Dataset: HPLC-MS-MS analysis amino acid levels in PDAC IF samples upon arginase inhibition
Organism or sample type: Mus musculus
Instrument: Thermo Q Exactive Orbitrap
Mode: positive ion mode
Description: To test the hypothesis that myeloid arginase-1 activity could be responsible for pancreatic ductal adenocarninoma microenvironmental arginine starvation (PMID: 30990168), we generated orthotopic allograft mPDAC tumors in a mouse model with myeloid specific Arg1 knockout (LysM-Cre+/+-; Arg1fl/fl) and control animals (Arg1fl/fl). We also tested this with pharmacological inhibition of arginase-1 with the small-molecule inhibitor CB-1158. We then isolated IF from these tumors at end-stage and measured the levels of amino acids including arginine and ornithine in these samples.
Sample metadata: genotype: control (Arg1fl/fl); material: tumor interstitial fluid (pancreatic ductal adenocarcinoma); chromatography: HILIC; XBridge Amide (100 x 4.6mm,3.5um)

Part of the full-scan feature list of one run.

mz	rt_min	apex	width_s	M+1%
211.1100	6.00	6.1e4	10	-
161.0919	6.00	4.8e4	36	-
91.0583	6.00	4.5e4	99	-
424.2818	6.00	3.9e4	9	-
93.0564	6.00	3.8e4	9	-
77.0368	6.00	3.3e4	15	-
240.0276	6.00	2.8e4	27	-
212.1300	6.02	3.7e5	9	-
228.1127	6.02	2.8e5	10	20
274.2374	6.02	8.2e4	16	-
492.7708	6.02	7.2e4	10	50
240.2317	6.02	6.9e4	4	-
317.2107	6.02	6.9e4	20	-
245.0993	6.02	6.0e4	19	-
316.9198	6.02	4.8e4	26	-
448.7441	6.02	4.7e4	6	-
144.1745	6.02	4.6e4	9	-
470.7569	6.02	4.6e4	9	-
339.2404	6.02	4.1e4	6	-
92.1102	6.02	3.3e4	45	-
438.7808	6.02	3.0e4	10	-
348.3101	6.02	2.7e4	43	-
468.3440	6.05	3.1e5	7	20
250.0933	6.05	3.0e5	12	10
416.3364	6.05	2.8e5	7	22
300.2893	6.05	2.8e5	7	-
466.3288	6.05	2.7e5	7	-
410.2660	6.05	1.2e5	7	-
480.3443	6.05	1.1e5	9	-
344.2647	6.05	1.0e5	12	-
300.9459	6.05	5.6e4	35	-
261.0734	6.05	4.3e4	16	-
290.2325	6.05	3.7e4	19	-
286.2121	6.05	3.0e4	7	-
229.1413	6.05	2.5e4	9	-
300.1988	6.07	5.1e5	9	19
414.3208	6.07	1.1e5	9	-
492.2483	6.07	8.7e4	7	-
328.2477	6.07	6.8e4	7	-
455.1095	6.07	6.7e4	9	-
